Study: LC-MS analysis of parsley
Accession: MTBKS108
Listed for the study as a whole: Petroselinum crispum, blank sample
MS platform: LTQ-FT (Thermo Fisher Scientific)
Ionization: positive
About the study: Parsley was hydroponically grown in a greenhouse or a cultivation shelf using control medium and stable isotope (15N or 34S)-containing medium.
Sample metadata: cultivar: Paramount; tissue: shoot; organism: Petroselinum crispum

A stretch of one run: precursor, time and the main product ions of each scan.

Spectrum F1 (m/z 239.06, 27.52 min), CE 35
peaks <- data.frame(productMz = c(221.01, 193.10, 132.93, 101.05),
  RelativeIntensity = c(100, 2, 5, 5))

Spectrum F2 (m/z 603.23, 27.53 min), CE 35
peaks <- data.frame(productMz = c(585.06, 575.01, 567.40, 559.04, 477.34, 473.21, 471.17, 469.74, 467.34, 463.24, 441.25, 433.90, 424.30, 422.99, 408.08, 404.98, 387.05, 383.34, 365.29, 347.20, 339.03, 320.85, 313.43, 309.13, 265.02, 238.80, 217.15, 196.83),
  RelativeIntensity = c(100, 6, 39, 18, 7, 41, 7, 13, 6, 14, 29, 7, 6, 11, 9, 11, 6, 25, 10, 6, 13, 33, 9, 20, 7, 9, 6, 7))

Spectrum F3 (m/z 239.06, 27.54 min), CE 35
peaks <- data.frame(productMz = c(221.02, 132.93, 100.96),
  RelativeIntensity = c(100, 5, 5))

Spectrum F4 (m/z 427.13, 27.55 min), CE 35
peaks <- data.frame(productMz = c(418.31, 409.15, 408.46, 406.30, 395.27, 391.18, 389.37, 383.19, 381.09, 363.17, 362.23, 361.53, 351.11, 339.53, 338.13, 323.58, 315.19, 311.30, 305.16, 296.96, 270.79, 269.28, 265.16, 261.13, 247.02, 217.21, 213.42, 173.10),
  RelativeIntensity = c(9, 43, 10, 14, 8, 9, 14, 8, 13, 6, 26, 8, 100, 6, 9, 5, 5, 7, 8, 35, 6, 5, 11, 9, 15, 5, 7, 6))

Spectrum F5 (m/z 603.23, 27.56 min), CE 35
peaks <- data.frame(productMz = c(585.39, 584.70, 559.09, 551.05, 517.20, 500.76, 497.04, 473.22, 470.70, 467.16, 463.30, 441.46, 439.21, 429.28, 397.32, 396.16, 387.31, 367.27, 347.09, 328.97, 321.00, 288.92, 267.42, 265.12, 253.23, 239.09, 220.83, 195.01),
  RelativeIntensity = c(52, 100, 72, 21, 25, 37, 54, 83, 55, 23, 27, 37, 25, 18, 19, 28, 26, 21, 23, 26, 52, 16, 17, 17, 21, 73, 18, 30))

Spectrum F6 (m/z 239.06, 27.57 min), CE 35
peaks <- data.frame(productMz = c(220.99, 133.01, 100.90),
  RelativeIntensity = c(100, 5, 5))

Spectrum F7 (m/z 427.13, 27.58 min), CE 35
peaks <- data.frame(productMz = c(417.84, 409.11, 395.18, 391.35, 390.63, 389.08, 383.20, 381.23, 367.12, 362.09, 351.06, 347.99, 341.20, 324.78, 321.04, 303.43, 297.09, 296.45, 293.45, 279.05, 268.97, 265.08, 261.14, 247.01, 243.23, 232.78, 178.94, 175.13),
  RelativeIntensity = c(10, 32, 4, 7, 4, 8, 9, 7, 4, 26, 100, 4, 4, 8, 5, 4, 5, 4, 7, 8, 4, 18, 4, 8, 4, 6, 5, 4))

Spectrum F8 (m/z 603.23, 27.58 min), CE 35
peaks <- data.frame(productMz = c(585.01, 566.62, 559.59, 527.45, 511.08, 494.96, 485.29, 473.37, 471.00, 466.95, 452.98, 429.31, 425.66, 423.42, 405.03, 403.26, 393.02, 367.41, 365.17, 345.44, 321.01, 319.87, 294.89, 293.04, 239.17, 233.05, 205.32, 201.22),
  RelativeIntensity = c(100, 20, 18, 12, 20, 28, 26, 46, 17, 26, 40, 22, 13, 17, 80, 34, 19, 13, 86, 17, 36, 19, 28, 17, 38, 16, 17, 33))

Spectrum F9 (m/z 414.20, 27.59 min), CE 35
peaks <- data.frame(productMz = c(405.17, 404.48, 396.82, 396.17, 395.07, 384.27, 382.81, 378.97, 373.12, 368.27, 361.18, 348.37, 322.66, 312.37, 294.99, 266.44, 264.89, 264.05, 258.80, 252.09, 246.78, 229.01, 216.98, 215.12, 214.19, 198.90, 190.27, 153.16),
  RelativeIntensity = c(7, 15, 58, 58, 12, 6, 5, 15, 5, 13, 6, 6, 7, 5, 43, 6, 17, 14, 12, 13, 15, 36, 35, 17, 10, 100, 8, 8))

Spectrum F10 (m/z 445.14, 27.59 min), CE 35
peaks <- data.frame(productMz = c(436.24, 429.22, 427.26, 408.95, 405.18, 401.27, 385.18, 380.12, 367.59, 362.16, 359.26, 357.29, 344.90, 315.08, 312.83, 307.20, 305.08, 295.51, 293.80, 283.16, 249.31, 231.19, 217.17, 216.04, 215.31, 207.20, 197.04, 194.98),
  RelativeIntensity = c(17, 12, 100, 6, 9, 43, 6, 6, 8, 11, 9, 12, 30, 15, 16, 13, 10, 6, 6, 41, 9, 15, 12, 11, 7, 6, 20, 6))

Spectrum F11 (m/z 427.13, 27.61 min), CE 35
peaks <- data.frame(productMz = c(418.13, 409.10, 390.85, 389.00, 383.36, 381.48, 362.11, 361.48, 353.40, 351.11, 337.15, 331.90, 327.10, 325.37, 324.21, 320.96, 313.29, 311.04, 307.21, 305.15, 297.09, 278.79, 265.17, 247.14, 235.48, 233.23, 178.96, 144.84),
  RelativeIntensity = c(7, 34, 7, 9, 5, 4, 11, 9, 3, 100, 3, 5, 6, 2, 6, 2, 2, 5, 3, 8, 25, 5, 23, 17, 3, 3, 7, 3))

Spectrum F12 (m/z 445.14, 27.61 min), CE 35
peaks <- data.frame(productMz = c(427.13, 408.99, 401.10, 399.23, 383.37, 378.96, 369.38, 365.06, 360.50, 346.88, 345.18, 327.13, 325.20, 313.36, 311.47, 307.09, 305.06, 295.50, 287.02, 283.32, 277.14, 252.08, 217.02, 216.23, 215.17, 214.46, 197.09, 186.66),
  RelativeIntensity = c(100, 26, 68, 18, 11, 14, 22, 8, 13, 16, 19, 12, 11, 11, 9, 16, 31, 11, 19, 8, 12, 9, 10, 21, 35, 22, 11, 8))

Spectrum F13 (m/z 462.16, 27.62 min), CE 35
peaks <- data.frame(productMz = c(445.11, 443.81, 435.59, 427.96, 427.24, 426.58, 417.04, 404.19, 403.44, 365.23, 363.07, 349.50, 347.17, 341.03, 331.15, 315.16, 313.25, 301.17, 287.23, 263.01, 257.09, 249.12, 209.03, 208.02, 207.23, 194.05, 192.10, 167.06),
  RelativeIntensity = c(97, 11, 9, 33, 100, 14, 17, 13, 20, 22, 18, 10, 10, 21, 15, 46, 8, 14, 9, 9, 8, 9, 8, 8, 9, 12, 11, 36))

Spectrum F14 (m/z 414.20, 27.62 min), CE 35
peaks <- data.frame(productMz = c(405.31, 397.11, 396.44, 395.51, 379.01, 369.95, 368.30, 351.61, 295.48, 294.72, 291.35, 290.11, 283.49, 264.81, 263.98, 258.68, 258.00, 252.45, 250.23, 246.96, 234.93, 234.10, 228.94, 216.89, 214.00, 198.94, 153.26, 131.01),
  RelativeIntensity = c(19, 30, 99, 28, 29, 7, 16, 12, 6, 54, 8, 17, 8, 29, 8, 33, 11, 5, 8, 14, 13, 9, 71, 50, 17, 100, 6, 12))

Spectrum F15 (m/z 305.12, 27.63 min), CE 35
peaks <- data.frame(productMz = c(287.15, 277.04, 275.10, 269.04, 268.00, 263.19, 261.30, 259.06, 257.01, 245.07, 241.22, 235.02, 215.17, 203.04, 185.10, 182.98, 177.37, 143.05, 130.93, 124.98, 122.83),
  RelativeIntensity = c(47, 4, 4, 7, 3, 3, 7, 19, 2, 3, 3, 3, 2, 18, 13, 9, 3, 100, 3, 9, 2))

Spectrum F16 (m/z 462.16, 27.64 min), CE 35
peaks <- data.frame(productMz = c(445.77, 445.07, 428.14, 427.38, 425.94, 416.91, 403.91, 376.62, 373.18, 365.15, 341.27, 331.10, 322.92, 315.08, 301.16, 297.36, 287.21, 281.10, 263.10, 253.80, 251.36, 249.14, 233.05, 213.04, 207.85, 192.94, 167.12, 148.88),
  RelativeIntensity = c(23, 73, 11, 92, 17, 21, 10, 14, 8, 35, 15, 14, 8, 100, 12, 10, 18, 9, 9, 8, 18, 15, 14, 9, 28, 9, 25, 10))

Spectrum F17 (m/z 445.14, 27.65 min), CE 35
peaks <- data.frame(productMz = c(427.24, 426.56, 409.20, 403.40, 401.36, 395.25, 390.85, 386.38, 383.57, 359.21, 357.36, 345.15, 327.16, 323.05, 307.14, 305.08, 299.04, 295.19, 283.18, 277.20, 265.33, 262.22, 230.94, 221.05, 217.22, 215.59, 204.98, 149.03),
  RelativeIntensity = c(100, 41, 24, 14, 21, 26, 10, 14, 9, 9, 20, 24, 15, 24, 45, 10, 19, 10, 77, 14, 26, 10, 42, 13, 20, 30, 9, 12))

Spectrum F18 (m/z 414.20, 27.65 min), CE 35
peaks <- data.frame(productMz = c(405.89, 404.89, 396.49, 395.22, 379.26, 370.10, 369.13, 337.60, 332.27, 301.27, 298.30, 295.35, 294.74, 283.13, 279.84, 264.94, 264.18, 258.40, 246.75, 243.23, 228.97, 217.05, 215.25, 214.29, 198.98, 198.38, 178.88, 131.95),
  RelativeIntensity = c(10, 23, 100, 47, 8, 8, 18, 8, 7, 17, 8, 10, 62, 6, 8, 12, 12, 22, 20, 7, 13, 25, 7, 7, 65, 25, 6, 9))

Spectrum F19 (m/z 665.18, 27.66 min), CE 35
peaks <- data.frame(productMz = c(647.31, 629.29, 621.50, 619.47, 603.19, 575.57, 565.03, 561.26, 535.19, 533.28, 517.01, 503.35, 496.30, 488.70, 485.20, 471.14, 458.35, 451.31, 427.07, 417.26, 405.17, 400.92, 349.36, 345.34, 327.06, 323.06, 295.91, 239.09),
  RelativeIntensity = c(100, 17, 47, 34, 17, 10, 11, 24, 12, 16, 32, 55, 12, 36, 32, 13, 24, 18, 51, 11, 14, 17, 13, 13, 94, 16, 38, 44))

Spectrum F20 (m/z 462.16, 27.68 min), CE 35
peaks <- data.frame(productMz = c(454.15, 445.80, 445.16, 438.74, 427.35, 426.14, 419.06, 404.25, 396.92, 373.09, 365.17, 363.16, 340.96, 331.27, 330.37, 315.17, 300.99, 287.14, 251.57, 250.89, 249.08, 242.06, 233.17, 194.99, 194.00, 192.95, 167.06, 161.02),
  RelativeIntensity = c(13, 13, 69, 12, 100, 43, 21, 9, 11, 9, 44, 12, 26, 9, 10, 66, 18, 23, 6, 14, 11, 9, 10, 7, 17, 22, 23, 6))

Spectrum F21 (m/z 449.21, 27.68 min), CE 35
peaks <- data.frame(productMz = c(431.28, 403.19, 391.21, 360.91, 343.25, 287.19, 263.14, 167.08, 166.47),
  RelativeIntensity = c(10, 9, 6, 4, 3, 5, 70, 100, 11))

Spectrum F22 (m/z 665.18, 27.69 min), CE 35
peaks <- data.frame(productMz = c(647.04, 645.05, 631.28, 629.39, 619.57, 615.90, 610.98, 585.53, 584.24, 503.13, 498.57, 490.77, 485.20, 483.32, 451.60, 433.05, 427.26, 403.59, 393.35, 347.27, 340.92, 327.09, 319.01, 312.24, 281.29, 241.22, 239.08, 189.07),
  RelativeIntensity = c(63, 8, 15, 8, 35, 25, 19, 15, 18, 21, 10, 13, 32, 11, 32, 7, 28, 12, 15, 27, 15, 45, 7, 10, 8, 13, 100, 8))

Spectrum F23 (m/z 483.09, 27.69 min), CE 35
peaks <- data.frame(productMz = c(465.10, 321.14, 307.04),
  RelativeIntensity = c(6, 3, 100))

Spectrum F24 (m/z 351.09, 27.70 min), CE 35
peaks <- data.frame(productMz = c(189.94, 188.91, 172.06, 171.01),
  RelativeIntensity = c(100, 89, 15, 11))

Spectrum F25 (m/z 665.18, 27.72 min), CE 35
peaks <- data.frame(productMz = c(647.38, 637.91, 629.17, 619.18, 618.20, 598.72, 579.20, 567.26, 532.10, 501.44, 498.97, 491.48, 488.75, 485.82, 485.15, 483.25, 467.01, 459.56, 451.40, 449.39, 426.80, 329.57, 327.07, 321.28, 239.04, 237.18, 223.18, 221.00),
  RelativeIntensity = c(100, 18, 13, 35, 7, 16, 8, 7, 5, 15, 40, 7, 7, 5, 7, 7, 5, 6, 6, 8, 11, 11, 28, 5, 35, 13, 7, 11))

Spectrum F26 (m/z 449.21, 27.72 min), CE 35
peaks <- data.frame(productMz = c(431.30, 403.21, 391.18, 361.08, 263.16, 167.03),
  RelativeIntensity = c(9, 7, 7, 6, 74, 100))

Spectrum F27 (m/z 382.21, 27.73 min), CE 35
peaks <- data.frame(productMz = c(365.12, 307.16, 252.99, 235.07, 221.22, 217.00, 162.91),
  RelativeIntensity = c(9, 9, 100, 32, 3, 6, 2))

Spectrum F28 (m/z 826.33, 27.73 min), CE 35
peaks <- data.frame(productMz = c(809.29, 712.84, 594.02, 582.17, 483.41, 382.38, 288.02),
  RelativeIntensity = c(100, 29, 43, 98, 87, 39, 36))

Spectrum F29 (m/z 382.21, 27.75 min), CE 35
peaks <- data.frame(productMz = c(365.12, 307.19, 253.01, 235.02, 217.01, 162.99),
  RelativeIntensity = c(8, 9, 100, 35, 5, 3))

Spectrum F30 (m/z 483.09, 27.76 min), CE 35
peaks <- data.frame(productMz = c(367.25, 321.13, 307.08),
  RelativeIntensity = c(2, 3, 100))

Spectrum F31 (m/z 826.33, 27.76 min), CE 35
peaks <- data.frame(productMz = c(782.67, 735.78, 694.46, 664.23, 627.41, 596.40),
  RelativeIntensity = c(100, 58, 86, 75, 23, 42))

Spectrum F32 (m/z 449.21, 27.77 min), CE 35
peaks <- data.frame(productMz = c(431.29, 413.17, 403.21, 391.19, 361.07, 343.04, 287.32, 263.21, 245.22, 167.02),
  RelativeIntensity = c(12, 2, 10, 5, 4, 4, 2, 100, 3, 80))

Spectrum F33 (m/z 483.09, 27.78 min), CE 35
peaks <- data.frame(productMz = c(465.20, 367.31, 321.21, 307.07),
  RelativeIntensity = c(3, 3, 3, 100))

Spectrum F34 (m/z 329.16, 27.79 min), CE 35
peaks <- data.frame(productMz = c(320.18, 314.19, 313.21, 311.21, 310.46, 301.22, 299.19, 293.17, 288.08, 285.11, 283.20, 269.17, 267.36, 254.96, 252.91, 250.82, 241.20, 218.01, 197.13, 187.15, 174.98, 167.05, 154.93, 150.98, 122.02, 120.99, 102.90, 98.87),
  RelativeIntensity = c(7, 6, 4, 56, 19, 9, 6, 9, 3, 13, 14, 6, 3, 5, 28, 29, 3, 9, 6, 4, 9, 6, 6, 5, 32, 100, 7, 4))

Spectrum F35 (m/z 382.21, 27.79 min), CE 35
peaks <- data.frame(productMz = c(365.22, 307.14, 252.99, 234.94, 217.02, 162.92),
  RelativeIntensity = c(8, 9, 100, 33, 5, 3))

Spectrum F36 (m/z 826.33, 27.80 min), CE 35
peaks <- data.frame(productMz = c(790.18, 636.64, 583.76, 419.26, 310.14, 240.10),
  RelativeIntensity = c(37, 100, 66, 59, 53, 34))

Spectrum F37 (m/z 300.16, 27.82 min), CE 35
peaks <- data.frame(productMz = c(286.15, 282.76, 281.66, 120.95, 102.99),
  RelativeIntensity = c(3, 51, 10, 100, 5))

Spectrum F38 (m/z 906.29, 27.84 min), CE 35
peaks <- data.frame(productMz = c(612.31, 281.04),
  RelativeIntensity = c(100, 70))

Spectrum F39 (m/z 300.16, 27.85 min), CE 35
peaks <- data.frame(productMz = c(282.58, 281.14, 120.95, 103.02),
  RelativeIntensity = c(60, 3, 100, 5))

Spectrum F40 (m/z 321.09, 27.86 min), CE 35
peaks <- data.frame(productMz = c(312.26, 310.28, 303.19, 302.49, 293.17, 289.37, 285.01, 279.14, 277.19, 274.89, 265.48, 261.39, 257.20, 255.21, 245.02, 242.49, 241.25, 233.00, 190.82, 180.97, 162.82, 159.22, 158.15, 156.62, 144.88, 127.07, 122.99, 90.93),
  RelativeIntensity = c(7, 7, 100, 31, 5, 8, 15, 6, 18, 18, 7, 11, 6, 5, 5, 5, 9, 5, 6, 7, 35, 17, 14, 5, 19, 10, 5, 6))

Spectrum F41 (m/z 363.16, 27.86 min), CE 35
peaks <- data.frame(productMz = c(362.84, 345.12, 336.21, 327.17, 321.18, 319.24, 317.23, 309.22, 305.15, 296.95, 283.10, 281.08, 274.88, 273.04, 272.01, 264.52, 242.99, 233.22, 230.92, 227.11, 225.07, 219.08, 201.04),
  RelativeIntensity = c(2, 44, 3, 44, 4, 12, 31, 5, 3, 45, 3, 23, 5, 100, 2, 2, 3, 3, 8, 4, 3, 2, 41))

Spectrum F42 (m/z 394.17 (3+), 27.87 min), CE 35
peaks <- data.frame(productMz = c(621.69, 554.97, 384.60, 376.99, 376.10, 365.32, 350.31, 348.12, 347.34, 341.16, 340.44, 329.06, 322.81, 311.10, 304.46, 295.02, 292.42, 288.57, 274.43, 261.93, 241.97, 236.19, 232.10, 231.19, 214.84, 179.02, 169.91, 153.24),
  RelativeIntensity = c(3, 8, 5, 14, 46, 8, 16, 9, 5, 18, 7, 4, 5, 20, 8, 11, 3, 11, 5, 9, 4, 6, 5, 5, 100, 15, 4, 5))

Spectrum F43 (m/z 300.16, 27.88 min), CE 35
peaks <- data.frame(productMz = c(282.76, 282.06, 281.08, 120.93, 102.91),
  RelativeIntensity = c(42, 14, 3, 100, 4))

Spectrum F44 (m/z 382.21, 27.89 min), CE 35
peaks <- data.frame(productMz = c(365.17, 364.35, 346.98, 346.21, 328.73, 327.80, 316.94, 315.65, 310.95, 306.10, 301.14, 292.79, 275.08, 252.99, 252.10, 236.83, 235.18, 234.25, 215.28, 204.98, 202.42, 173.02, 166.91, 162.96, 148.94, 136.87, 133.01, 121.07),
  RelativeIntensity = c(7, 37, 13, 12, 31, 3, 5, 4, 13, 7, 4, 100, 4, 41, 71, 5, 9, 28, 4, 4, 4, 4, 78, 8, 50, 15, 5, 9))

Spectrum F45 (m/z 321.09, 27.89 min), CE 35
peaks <- data.frame(productMz = c(312.21, 305.56, 303.13, 302.42, 291.11, 284.96, 278.16, 275.35, 261.08, 258.99, 244.17, 243.13, 237.21, 232.85, 218.88, 216.96, 215.22, 213.17, 203.17, 200.94, 196.91, 162.94, 159.01, 158.10, 149.00, 144.87, 126.99, 109.03),
  RelativeIntensity = c(17, 7, 100, 18, 8, 42, 6, 7, 5, 14, 9, 10, 5, 5, 10, 6, 7, 6, 5, 7, 7, 33, 13, 12, 15, 27, 9, 5))

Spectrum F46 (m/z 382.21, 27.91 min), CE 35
peaks <- data.frame(productMz = c(373.24, 365.26, 364.37, 363.49, 347.02, 346.22, 336.36, 328.95, 328.29, 311.04, 306.24, 293.17, 292.46, 279.99, 275.06, 253.16, 252.09, 236.95, 234.93, 234.04, 232.89, 217.27, 166.84, 151.11, 149.04, 136.93, 130.80, 120.98),
  RelativeIntensity = c(7, 5, 17, 7, 9, 10, 4, 27, 13, 7, 6, 53, 21, 3, 13, 53, 100, 4, 22, 21, 8, 4, 62, 7, 56, 6, 4, 6))

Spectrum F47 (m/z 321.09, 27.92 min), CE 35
peaks <- data.frame(productMz = c(312.15, 308.65, 303.18, 294.04, 293.02, 284.76, 275.11, 274.16, 271.97, 267.17, 254.84, 243.27, 239.70, 230.93, 229.33, 219.07, 201.10, 196.84, 179.08, 174.85, 162.91, 159.03, 156.00, 148.95, 144.96, 143.18, 122.96, 94.94),
  RelativeIntensity = c(29, 15, 100, 4, 6, 31, 11, 4, 7, 9, 10, 8, 12, 4, 4, 17, 6, 10, 4, 6, 7, 12, 4, 17, 9, 4, 11, 3))

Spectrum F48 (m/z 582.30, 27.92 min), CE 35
peaks <- data.frame(productMz = c(565.16, 564.24, 560.72, 558.47, 520.09, 516.24, 493.80, 482.50, 450.25, 419.96, 406.41, 404.42, 403.16, 401.36, 399.15, 389.38, 385.09, 384.12, 368.36, 346.76, 338.25, 325.07, 323.31, 311.03, 299.08, 285.21, 272.93, 235.41),
  RelativeIntensity = c(22, 100, 31, 23, 57, 20, 28, 30, 68, 41, 29, 22, 19, 91, 82, 22, 38, 64, 58, 23, 31, 19, 21, 20, 35, 36, 45, 22))

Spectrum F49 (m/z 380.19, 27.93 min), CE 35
peaks <- data.frame(productMz = c(371.22, 362.09, 353.37, 343.88, 341.99, 334.99, 333.32, 322.40, 319.71, 318.40, 315.15, 308.38, 304.08, 299.18, 287.79, 271.83, 261.21, 258.16, 250.41, 233.11, 231.94, 229.79, 218.11, 200.97, 200.17, 164.97, 135.20, 131.00),
  RelativeIntensity = c(49, 100, 15, 16, 29, 26, 51, 6, 16, 31, 22, 10, 11, 17, 10, 13, 15, 20, 38, 42, 60, 21, 24, 11, 7, 12, 6, 12))

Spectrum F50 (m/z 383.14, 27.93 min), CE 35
peaks <- data.frame(productMz = c(365.16, 307.20, 252.98, 235.03, 217.05, 162.99),
  RelativeIntensity = c(8, 9, 100, 35, 4, 2))

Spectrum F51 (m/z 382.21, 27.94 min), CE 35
peaks <- data.frame(productMz = c(370.90, 368.06, 365.28, 364.63, 363.99, 354.70, 346.29, 340.32, 328.74, 310.93, 306.14, 293.65, 292.86, 292.10, 253.15, 252.12, 251.12, 241.12, 237.08, 235.08, 234.00, 233.35, 175.16, 166.93, 150.92, 149.01, 137.03, 121.16),
  RelativeIntensity = c(4, 5, 3, 3, 8, 3, 13, 3, 25, 8, 7, 4, 34, 3, 28, 100, 11, 5, 3, 33, 37, 16, 4, 45, 4, 18, 3, 5))
